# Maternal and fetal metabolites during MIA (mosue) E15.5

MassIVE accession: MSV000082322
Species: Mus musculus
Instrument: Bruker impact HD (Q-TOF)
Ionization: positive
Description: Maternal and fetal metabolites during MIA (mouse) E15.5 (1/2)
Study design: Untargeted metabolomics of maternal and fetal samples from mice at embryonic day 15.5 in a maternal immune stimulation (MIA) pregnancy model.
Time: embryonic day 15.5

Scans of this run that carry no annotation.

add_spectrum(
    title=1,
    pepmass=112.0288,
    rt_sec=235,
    mzs=[79.019, 83.086, 84.015, 88.004, 88.023, 93.019, 97.006, 97.027, 103.023, 109.033, 112.030],
    intensities=[29, 7, 19, 9, 41, 27, 23, 8, 9, 9, 100]
)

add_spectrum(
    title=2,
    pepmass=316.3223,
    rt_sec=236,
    mzs=[130.999, 149.006, 149.060, 156.879, 168.974, 180.955, 193.171, 206.973, 212.201, 214.961, 224.936, 225.018, 227.132, 227.195, 237.805, 241.057, 244.975, 256.103, 258.953, 271.010, 277.961, 279.000, 290.121, 290.941, 292.886, 294.986, 298.307, 299.317, 316.321],
    intensities=[6, 7, 14, 4, 6, 5, 4, 10, 5, 8, 8, 4, 5, 4, 3, 5, 4, 4, 4, 5, 7, 4, 3, 8, 5, 4, 13, 4, 100]
)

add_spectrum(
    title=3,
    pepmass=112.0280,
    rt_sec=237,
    mzs=[79.015, 82.984, 84.015, 88.022, 93.020, 97.003, 97.028, 98.007, 99.020, 102.026, 106.017, 107.014, 109.019, 112.029],
    intensities=[13, 9, 11, 35, 13, 8, 31, 6, 17, 7, 6, 5, 7, 100]
)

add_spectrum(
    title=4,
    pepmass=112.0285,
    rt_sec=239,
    mzs=[75.007, 88.023, 90.014, 90.951, 93.022, 93.068, 97.010, 97.031, 98.012, 100.034, 110.018, 112.029],
    intensities=[17, 46, 12, 11, 26, 9, 24, 8, 12, 14, 18, 100]
)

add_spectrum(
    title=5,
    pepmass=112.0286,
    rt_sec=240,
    mzs=[79.017, 84.014, 86.978, 88.004, 88.023, 89.025, 92.898, 93.020, 97.012, 97.028, 99.020, 101.033, 103.954, 109.019, 112.029],
    intensities=[5, 8, 7, 7, 46, 8, 8, 47, 6, 10, 17, 6, 6, 13, 100]
)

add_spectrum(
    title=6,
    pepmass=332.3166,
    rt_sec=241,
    mzs=[122.082, 151.001, 169.999, 189.050, 207.054, 217.152, 224.953, 225.185, 227.203, 240.097, 252.070, 253.276, 254.985, 260.001, 262.994, 265.898, 267.267, 267.849, 277.099, 284.300, 284.922, 285.298, 287.022, 294.894, 298.242, 303.812, 314.085, 314.306, 315.083, 329.908, 332.318],
    intensities=[8, 2, 5, 3, 3, 5, 2, 3, 6, 2, 2, 5, 4, 4, 5, 3, 2, 2, 4, 26, 3, 3, 3, 2, 3, 5, 4, 3, 4, 2, 100]
)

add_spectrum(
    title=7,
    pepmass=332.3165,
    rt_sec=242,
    mzs=[88.074, 118.089, 121.103, 122.085, 163.978, 171.012, 177.009, 180.063, 184.076, 190.955, 195.003, 204.906, 223.119, 231.064, 249.215, 254.983, 256.925, 261.025, 266.990, 267.937, 270.277, 273.141, 282.010, 284.297, 285.294, 303.109, 304.148, 305.861, 315.314, 332.319],
    intensities=[6, 8, 5, 4, 7, 4, 6, 5, 7, 4, 5, 5, 5, 8, 7, 2, 6, 4, 7, 8, 6, 9, 7, 40, 9, 4, 4, 4, 5, 100]
)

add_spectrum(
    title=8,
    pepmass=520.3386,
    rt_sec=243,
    mzs=[124.999, 184.073, 185.077, 520.343],
    intensities=[4, 100, 8, 88]
)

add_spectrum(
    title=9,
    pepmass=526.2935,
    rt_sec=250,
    mzs=[75.047, 80.948, 104.109, 117.062, 132.091, 135.006, 167.021, 171.113, 184.071, 185.074, 198.040, 201.161, 215.179, 246.185, 247.931, 249.101, 298.916, 300.931, 308.962, 311.748, 334.997, 354.280, 373.227, 385.235, 385.277, 385.311, 414.890, 418.933, 427.199, 441.542, 499.770, 508.280, 509.284, 523.339, 524.283, 526.299],
    intensities=[9, 10, 12, 10, 9, 12, 7, 8, 17, 8, 9, 9, 7, 8, 7, 10, 8, 8, 8, 10, 8, 9, 9, 9, 24, 13, 12, 8, 9, 9, 10, 24, 12, 23, 9, 100]
)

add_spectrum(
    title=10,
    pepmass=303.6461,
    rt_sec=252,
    mzs=[91.053, 95.083, 117.981, 124.994, 142.029, 154.942, 166.978, 176.889, 178.055, 181.026, 184.076, 191.074, 198.905, 198.969, 216.979, 217.127, 223.177, 224.992, 227.020, 228.982, 230.982, 240.101, 241.216, 245.028, 247.093, 255.725, 258.960, 263.146, 268.903, 278.977, 279.080, 281.029, 282.977, 287.887, 293.160, 295.988],
    intensities=[62, 57, 74, 51, 64, 92, 43, 47, 53, 47, 85, 45, 32, 81, 100, 60, 34, 53, 47, 53, 68, 47, 47, 45, 43, 64, 57, 32, 38, 38, 66, 43, 40, 43, 51, 45]
)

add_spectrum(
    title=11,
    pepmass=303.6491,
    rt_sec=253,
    mzs=[83.944, 112.990, 118.923, 125.000, 163.010, 164.986, 184.051, 184.071, 211.037, 216.980, 226.888, 228.962, 230.142, 240.100, 243.024, 243.998, 247.032, 247.080, 254.999, 259.148, 269.912, 280.979, 281.983, 286.144, 286.956, 287.003],
    intensities=[93, 68, 55, 57, 41, 75, 52, 41, 100, 68, 52, 55, 36, 43, 57, 86, 75, 50, 48, 50, 32, 59, 36, 43, 64, 50]
)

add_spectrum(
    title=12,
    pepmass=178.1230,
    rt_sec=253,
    mzs=[98.983, 126.032, 131.001, 132.047, 149.009, 150.012, 154.936, 159.017, 162.993, 167.023, 178.124],
    intensities=[6, 8, 32, 6, 6, 7, 9, 10, 10, 19, 100]
)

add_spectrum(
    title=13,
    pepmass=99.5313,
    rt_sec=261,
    mzs=[87.005, 88.025, 90.945, 96.009, 97.008, 97.027],
    intensities=[100, 25, 15, 38, 38, 26]
)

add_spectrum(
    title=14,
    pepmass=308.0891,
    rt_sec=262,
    mzs=[85.026, 121.017, 150.056, 156.143, 171.046, 177.020, 181.021, 185.923, 186.007, 187.997, 197.089, 198.044, 199.092, 213.055, 219.137, 224.893, 227.189, 229.103, 239.106, 240.003, 245.909, 250.987, 267.060, 271.994, 285.073, 286.080, 303.044, 303.090, 304.060, 304.085, 306.206, 308.087],
    intensities=[4, 8, 5, 13, 9, 8, 7, 9, 17, 8, 7, 9, 13, 7, 6, 5, 5, 9, 8, 16, 10, 12, 8, 7, 100, 12, 9, 18, 6, 10, 9, 11]
)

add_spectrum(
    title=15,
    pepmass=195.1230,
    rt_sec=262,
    mzs=[89.097, 103.048, 133.087, 134.994, 135.040, 149.124, 151.040, 158.996, 165.985, 166.097, 170.956, 172.864, 172.915, 177.111, 178.991, 182.984, 188.984, 195.124],
    intensities=[11, 10, 20, 14, 15, 9, 12, 9, 11, 14, 11, 12, 14, 9, 9, 23, 27, 100]
)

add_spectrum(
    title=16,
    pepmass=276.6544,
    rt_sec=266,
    mzs=[86.094, 136.930, 149.022, 159.069, 168.034, 179.920, 184.075, 198.969, 202.078, 207.915, 211.989, 212.897, 238.002, 243.129, 244.968, 251.972, 256.979, 263.945],
    intensities=[73, 66, 61, 32, 71, 46, 100, 88, 44, 83, 78, 66, 44, 44, 71, 51, 83, 68]
)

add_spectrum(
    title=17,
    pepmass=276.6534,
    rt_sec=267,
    mzs=[104.109, 109.095, 112.987, 131.001, 139.006, 160.057, 167.040, 170.911, 172.960, 180.965, 184.076, 203.108, 210.102, 213.907, 216.954, 216.987, 217.992, 224.920, 228.960, 255.909, 256.003, 275.093, 275.131],
    intensities=[34, 34, 82, 29, 28, 35, 35, 34, 100, 35, 63, 34, 38, 26, 37, 26, 37, 50, 25, 19, 60, 31, 43]
)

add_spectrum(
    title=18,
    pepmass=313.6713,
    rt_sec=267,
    mzs=[104.104, 112.992, 118.922, 139.029, 149.009, 149.066, 154.017, 167.021, 174.901, 178.010, 181.025, 184.074, 198.964, 216.983, 218.984, 228.978, 237.020, 239.232, 240.101, 256.005, 268.149, 275.996, 277.150, 285.858, 286.156, 289.797, 294.107, 296.111, 313.671],
    intensities=[4, 8, 3, 7, 12, 6, 3, 4, 4, 6, 3, 26, 4, 3, 4, 3, 4, 3, 17, 5, 4, 4, 8, 4, 12, 3, 4, 4, 100]
)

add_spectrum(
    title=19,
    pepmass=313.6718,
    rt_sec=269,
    mzs=[86.105, 97.102, 104.109, 105.110, 115.034, 125.031, 135.063, 159.031, 172.953, 184.073, 198.966, 199.977, 208.889, 220.019, 221.105, 224.102, 224.948, 236.988, 240.096, 244.020, 245.006, 251.991, 254.951, 258.000, 258.044, 268.145, 272.900, 277.158, 281.039, 286.169, 286.287, 289.183, 291.936, 296.017, 311.195, 313.670],
    intensities=[7, 4, 12, 7, 5, 6, 5, 6, 4, 16, 4, 4, 4, 8, 5, 5, 4, 6, 22, 6, 9, 4, 4, 5, 8, 7, 13, 11, 7, 7, 6, 5, 4, 5, 4, 100]
)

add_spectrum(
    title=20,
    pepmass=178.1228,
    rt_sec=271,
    mzs=[149.013, 150.019, 167.021, 178.125],
    intensities=[26, 10, 9, 100]
)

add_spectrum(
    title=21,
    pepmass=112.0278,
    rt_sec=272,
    mzs=[84.017, 87.959, 88.000, 88.024, 93.019, 97.029, 98.010, 99.005, 99.021, 100.033, 109.035, 112.028],
    intensities=[13, 19, 16, 75, 34, 61, 10, 13, 19, 12, 16, 100]
)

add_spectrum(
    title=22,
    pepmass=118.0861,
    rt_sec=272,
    mzs=[106.526, 118.086],
    intensities=[7, 100]
)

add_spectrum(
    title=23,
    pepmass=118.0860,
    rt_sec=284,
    mzs=[97.853, 118.086],
    intensities=[10, 100]
)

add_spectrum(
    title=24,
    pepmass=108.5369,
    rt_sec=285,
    mzs=[85.004, 95.034, 96.011, 98.018, 98.135, 104.018],
    intensities=[45, 50, 38, 77, 17, 100]
)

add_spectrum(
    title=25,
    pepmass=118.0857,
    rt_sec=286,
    mzs=[90.946, 118.086],
    intensities=[14, 100]
)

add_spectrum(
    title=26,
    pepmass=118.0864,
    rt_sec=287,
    mzs=[109.033, 118.087],
    intensities=[6, 100]
)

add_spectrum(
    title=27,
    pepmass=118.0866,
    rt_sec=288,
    mzs=[93.021, 107.509, 118.086],
    intensities=[12, 12, 100]
)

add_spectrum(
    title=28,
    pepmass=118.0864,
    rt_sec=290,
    mzs=[98.001, 112.950, 115.014, 118.084],
    intensities=[8, 9, 12, 100]
)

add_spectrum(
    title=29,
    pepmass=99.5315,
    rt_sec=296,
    mzs=[87.001, 88.025, 96.011, 97.009],
    intensities=[16, 19, 100, 45]
)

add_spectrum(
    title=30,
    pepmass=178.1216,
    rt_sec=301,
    mzs=[97.988, 101.002, 116.996, 119.050, 131.001, 149.015, 152.967, 158.962, 159.047, 161.078, 167.024, 172.956, 178.124],
    intensities=[10, 16, 11, 34, 48, 11, 8, 22, 12, 10, 22, 9, 100]
)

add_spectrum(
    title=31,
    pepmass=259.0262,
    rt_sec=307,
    mzs=[130.999, 149.012, 154.976, 166.994, 167.022, 182.952, 184.986, 185.043, 186.999, 198.911, 202.998, 204.005, 205.087, 211.101, 213.103, 223.049, 224.056, 225.814, 228.940, 235.875, 236.002, 236.911, 245.158, 245.839, 256.943, 257.096, 259.029],
    intensities=[17, 33, 8, 15, 31, 11, 56, 13, 9, 10, 23, 6, 5, 10, 10, 100, 10, 6, 8, 8, 13, 7, 5, 7, 12, 7, 25]
)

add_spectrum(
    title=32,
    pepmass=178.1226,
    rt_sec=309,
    mzs=[89.939, 119.015, 119.050, 130.992, 137.096, 148.994, 149.010, 158.957, 167.021, 178.125],
    intensities=[4, 7, 12, 7, 5, 7, 16, 7, 6, 100]
)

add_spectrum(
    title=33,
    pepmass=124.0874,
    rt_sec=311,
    mzs=[79.021, 88.022, 97.034, 100.032, 109.040, 124.086],
    intensities=[19, 11, 17, 19, 10, 100]
)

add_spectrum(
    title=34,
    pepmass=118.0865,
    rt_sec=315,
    mzs=[106.031, 118.086],
    intensities=[7, 100]
)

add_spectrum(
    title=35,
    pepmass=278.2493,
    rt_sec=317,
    mzs=[80.949, 95.084, 105.068, 109.101, 123.119, 134.945, 135.079, 137.133, 139.113, 145.100, 146.105, 149.015, 151.986, 159.118, 161.131, 163.149, 164.153, 177.172, 185.035, 187.146, 190.043, 211.991, 219.104, 224.047, 238.974, 242.946, 257.006, 261.225],
    intensities=[33, 82, 21, 25, 52, 18, 20, 24, 19, 26, 16, 13, 24, 21, 22, 29, 18, 20, 19, 20, 15, 18, 24, 19, 31, 17, 35, 100]
)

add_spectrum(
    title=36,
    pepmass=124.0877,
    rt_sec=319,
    mzs=[100.030, 113.035, 114.015, 118.924, 124.086],
    intensities=[7, 13, 8, 11, 100]
)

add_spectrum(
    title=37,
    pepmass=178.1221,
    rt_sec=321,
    mzs=[82.977, 91.054, 119.050, 131.003, 135.931, 149.015, 159.008, 167.020, 178.124],
    intensities=[4, 7, 21, 9, 10, 28, 9, 14, 100]
)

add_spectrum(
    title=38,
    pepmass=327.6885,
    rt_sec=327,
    mzs=[85.100, 112.992, 136.930, 138.010, 149.014, 154.939, 159.043, 167.027, 167.047, 172.954, 174.961, 184.073, 185.079, 202.110, 207.056, 228.974, 240.100, 249.978, 255.000, 256.001, 259.008, 268.939, 286.947, 291.172, 292.171, 296.062, 308.671, 308.940, 309.248, 314.069, 318.693, 327.690],
    intensities=[8, 6, 8, 7, 14, 5, 7, 5, 10, 5, 5, 5, 5, 5, 10, 7, 12, 8, 7, 9, 5, 6, 5, 35, 8, 5, 10, 6, 8, 6, 7, 100]
)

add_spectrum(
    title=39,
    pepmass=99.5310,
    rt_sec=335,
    mzs=[87.003, 88.003, 88.021, 90.947, 96.008, 97.009, 98.019],
    intensities=[75, 17, 39, 22, 100, 14, 21]
)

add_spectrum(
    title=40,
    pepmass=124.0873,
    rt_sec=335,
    mzs=[88.026, 89.019, 98.018, 100.033, 109.038, 112.029, 113.036, 119.000, 121.032, 124.088],
    intensities=[10, 10, 10, 16, 11, 19, 9, 5, 9, 100]
)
